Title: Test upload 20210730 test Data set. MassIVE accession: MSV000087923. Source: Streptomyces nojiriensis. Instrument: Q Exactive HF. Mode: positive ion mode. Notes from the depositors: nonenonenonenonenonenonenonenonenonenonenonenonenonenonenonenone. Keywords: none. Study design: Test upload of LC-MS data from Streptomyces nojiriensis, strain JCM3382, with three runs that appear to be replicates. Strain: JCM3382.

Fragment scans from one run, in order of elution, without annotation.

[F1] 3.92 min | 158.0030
- Weak [up to 10%]: 55.9353; 74.9383; 78.9977; 89.1081; 90.9481; 92.9487; 95.0858; 116.0021; 126.1278; 135.9452; 135.9700; 153.9560
- Medium [10 to 30%]: 72.9378; 90.9772; 97.0081; 97.9917; 113.9639; 117.9598; 128.9508; 131.9743; 133.9747; 146.9614
- Strong [over 30%]: 56.9657; 72.0815; 106.9923; 115.9643; 125.0026

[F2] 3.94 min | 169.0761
- Weak [up to 10%]: 88.9530; 89.0715; 102.9707; 105.9632; 107.9603; 120.0238; 120.9811; 125.9864; 143.9966; 146.0297; 146.9809
- Medium [10 to 30%]: 97.0081; 128.0194; 128.9509; 130.0080; 146.9614
- Strong [over 30%]: 84.9603; 148.0184; 169.0760

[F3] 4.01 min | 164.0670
- Weak [up to 10%]: 84.9603; 119.0360; 120.0327; 121.9581; 123.0403; 140.0296; 141.0507
- Medium [10 to 30%]: 82.0144; 101.0255; 102.0223; 142.9672; 164.0704
- Strong [over 30%]: 100.0248; 118.0351

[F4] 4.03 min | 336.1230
- Weak [up to 10%]: 62.9826; 67.0514; 162.1146; 189.9641; 201.0045; 211.9495; 220.9714; 222.1110; 228.8765; 250.9409; 262.8784; 285.1115; 290.8788; 294.9202; 297.1310; 299.0629; 303.1236; 314.9284
- Medium [10 to 30%]: 84.9603; 206.9560; 250.9821; 268.9254; 315.1402; 331.1176
- Strong [over 30%]: 90.9772; 149.0183; 313.1064

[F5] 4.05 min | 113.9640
- Weak [up to 10%]: 56.9656; 91.0016; 92.0000; 98.0076; 100.0248
- Medium [10 to 30%]: 72.0285; 81.0337
- Strong [over 30%]: 71.0298; 80.0350

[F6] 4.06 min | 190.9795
- Weak [up to 10%]: 110.0090; 121.9662; 129.0202; 146.0297; 149.0183
- Medium [10 to 30%]: 149.9527; 151.9495; 167.9633; 169.9600
- Strong [over 30%]: 105.9633; 107.9601; 128.0193

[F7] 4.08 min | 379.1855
- Weak [up to 10%]: 54.0258; 268.8639; 303.1904; 308.9102; 310.9119; 313.1068; 313.9427; 314.9265; 315.8835; 343.3436
- Medium [10 to 30%]: 90.9772; 331.1169
- Strong [over 30%]: 377.2620; 379.1848

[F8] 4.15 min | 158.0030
- Weak [up to 10%]: 55.9353; 72.9378; 76.9338; 89.1080; 90.9483; 95.0861; 116.0021; 131.9743; 135.9459; 135.9700; 146.9615; 153.9560
- Medium [10 to 30%]: 74.9383; 90.9772; 97.0080; 97.9918; 113.9640; 117.9598; 126.1278; 128.9509; 133.9747
- Strong [over 30%]: 56.9657; 72.0815; 106.9923; 115.9643; 125.0026

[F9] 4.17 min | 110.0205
- Weak [up to 10%]: 56.9656; 88.0047; 88.0236
- Medium [10 to 30%]: 94.0611; 97.0099
- Strong [over 30%]: 87.0046; 93.0578; 96.0098; 108.0811

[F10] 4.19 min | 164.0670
- Weak [up to 10%]: 84.9603; 119.0359; 120.0323; 121.9579; 123.0402; 123.9550; 140.0297
- Medium [10 to 30%]: 82.0143; 101.0255; 102.0223; 142.9671
- Strong [over 30%]: 100.0247; 118.0351

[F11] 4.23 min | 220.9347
- Weak [up to 10%]: 84.0811; 133.0076; 133.0370; 135.0915; 141.9584; 151.0181; 155.0016; 156.9740; 158.9721; 159.9692; 160.0841; 175.9845; 178.1225; 181.9032; 194.9913; 203.1427; 205.1584
- Medium [10 to 30%]: 111.9685; 139.9634; 157.9738
- Strong [over 30%]: 90.9771; 174.9849; 176.9807; 198.0010; 199.9965; 219.1742

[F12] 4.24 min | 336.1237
- Weak [up to 10%]: 56.0219; 70.9747; 87.8849; 140.9510; 150.0221; 193.1326; 201.0052; 227.1099; 239.1210; 246.8880; 250.9399; 264.9974; 312.8944
- Medium [10 to 30%]: 84.9603; 206.9550; 220.9710; 222.1132; 290.8775; 308.9175; 313.1078; 331.1203
- Strong [over 30%]: 90.9772; 149.0185; 250.9814

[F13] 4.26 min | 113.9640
- Weak [up to 10%]: 56.9656; 81.0337; 89.0401; 92.0001; 98.0076; 100.0247
- Medium [10 to 30%]: 72.0285; 91.0017
- Strong [over 30%]: 71.0298; 80.0350

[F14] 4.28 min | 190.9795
- Weak [up to 10%]: 110.0090; 121.9663; 129.0203
- Medium [10 to 30%]: 146.0298; 151.9497; 167.9634; 169.9601
- Strong [over 30%]: 105.9633; 107.9602; 128.0193; 149.9528

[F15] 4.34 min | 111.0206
- Weak [up to 10%]: 56.9656; 72.9377; 79.0185; 88.0046; 88.0235; 94.0610; 98.0075; 109.0843
- Medium [10 to 30%]: 97.0099
- Strong [over 30%]: 87.0045; 96.0097

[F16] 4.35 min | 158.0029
- Weak [up to 10%]: 55.9353; 72.9378; 74.9382; 76.9336; 89.1079; 90.9482; 92.9485; 135.9454; 135.9700; 146.9611; 153.9558
- Medium [10 to 30%]: 90.9771; 97.0080; 97.9917; 113.9639; 117.9596; 126.1277; 128.9508; 131.9743; 133.9745
- Strong [over 30%]: 56.9656; 72.0815; 106.9922; 115.9643; 125.0026

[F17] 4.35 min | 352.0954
- Weak [up to 10%]: 217.0055; 235.1535; 238.9595; 245.7321; 248.9016; 248.9445; 252.1818; 281.0573; 283.0763; 306.9391; 311.0691
- Medium [10 to 30%]: 193.1340; 267.0796; 286.9326; 288.9289; 313.1069; 329.0807; 331.1186
- Strong [over 30%]: 90.9771; 149.0185; 285.0892

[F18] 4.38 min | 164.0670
- Weak [up to 10%]: 119.0360; 120.0327; 121.9582; 123.0404; 123.9548; 140.0297
- Medium [10 to 30%]: 82.0144; 101.0255; 102.0223; 142.9671
- Strong [over 30%]: 100.0247; 118.0351

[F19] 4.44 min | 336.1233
- Weak [up to 10%]: 61.9314; 62.9820; 66.8813; 80.9484; 84.8907; 86.8790; 95.9865; 100.0138; 164.9462; 188.2143; 201.0051; 206.9571; 212.8542; 215.1279; 220.9713; 232.9277; 264.9986; 272.8695; 297.1281; 299.0611; 308.0905; 314.1105; 314.8934
- Medium [10 to 30%]: 84.9603; 222.1146; 250.9392; 268.9256; 277.1417; 290.8774; 303.1227; 308.9153; 331.1187
- Strong [over 30%]: 90.9772; 149.0185; 250.9809; 313.1078

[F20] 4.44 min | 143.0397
- Weak [up to 10%]: 56.9656; 78.9977; 97.0288; 102.0134
- Medium [10 to 30%]: 79.0185; 84.9602; 97.0081; 121.9663
- Strong [over 30%]: 88.0237; 120.0238; 122.0194

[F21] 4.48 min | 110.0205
- Weak [up to 10%]: 56.9656; 86.0070; 88.0047; 88.0238
- Medium [10 to 30%]: 94.0610; 97.0099
- Strong [over 30%]: 87.0046; 93.0578; 96.0098; 108.0811

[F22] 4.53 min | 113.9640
- Weak [up to 10%]: 72.9379; 81.0337; 92.0001; 100.0248
- Medium [10 to 30%]: 72.0285; 91.0016
- Strong [over 30%]: 71.0298; 80.0350

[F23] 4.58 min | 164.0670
- Weak [up to 10%]: 119.0361; 120.0326; 121.9580; 123.0402; 140.0298
- Medium [10 to 30%]: 82.0144; 101.0254; 102.0223; 142.9670
- Strong [over 30%]: 100.0248; 118.0351

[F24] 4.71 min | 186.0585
- Weak [up to 10%]: 113.9640; 115.9643; 116.9522; 116.9721; 117.9599; 118.9679; 119.9755; 120.0237; 120.9812; 123.0234; 123.0805; 132.9671; 134.9624; 161.9697; 162.0074
- Medium [10 to 30%]: 102.9707; 114.9567; 117.9799; 125.9866; 126.0374; 143.9969; 186.0585
- Strong [over 30%]: 84.9603

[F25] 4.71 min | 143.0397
- Weak [up to 10%]: 56.9657; 78.9977; 97.0289; 102.0133
- Medium [10 to 30%]: 84.9603; 97.0080; 121.9663
- Strong [over 30%]: 79.0185; 88.0237; 120.0238; 122.0194

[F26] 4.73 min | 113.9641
- Weak [up to 10%]: 72.9378; 81.0337; 92.0001; 98.0077; 100.0248
- Medium [10 to 30%]: 72.0286; 91.0016
- Strong [over 30%]: 71.0298; 80.0350

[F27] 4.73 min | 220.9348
- Weak [up to 10%]: 128.1069; 129.1384; 129.9788; 133.0077; 133.0369; 139.9629; 140.9616; 141.9584; 151.0183; 156.9740; 158.9722; 159.9689; 160.0844; 175.9846; 178.1225; 180.9015; 181.9030; 194.9916; 203.1431
- Medium [10 to 30%]: 111.9686; 157.9738
- Strong [over 30%]: 90.9772; 174.9850; 176.9807; 198.0010; 199.9966; 219.1743

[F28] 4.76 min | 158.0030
- Weak [up to 10%]: 72.9378; 76.9335; 78.9976; 89.1078; 90.9483; 92.9486; 97.0653; 116.0021; 131.9744; 135.9453; 135.9700; 146.9612; 153.9559
- Medium [10 to 30%]: 55.9353; 74.9382; 90.9771; 97.0080; 97.9918; 113.9639; 117.9597; 126.1279; 128.9509; 133.9746
- Strong [over 30%]: 56.9656; 72.0815; 106.9922; 115.9643; 125.0026

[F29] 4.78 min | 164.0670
- Weak [up to 10%]: 119.0360; 120.0327; 121.9580; 123.0403; 123.9549; 140.0297; 141.0508
- Medium [10 to 30%]: 82.0143; 101.0254; 102.0223; 142.9672
- Strong [over 30%]: 100.0247; 118.0351

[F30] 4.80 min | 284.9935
- Weak [up to 10%]: 62.9826; 90.9773; 269.1398
- Medium [10 to 30%]: 152.0567; 267.1133
- Strong [over 30%]: 149.0186; 227.1179
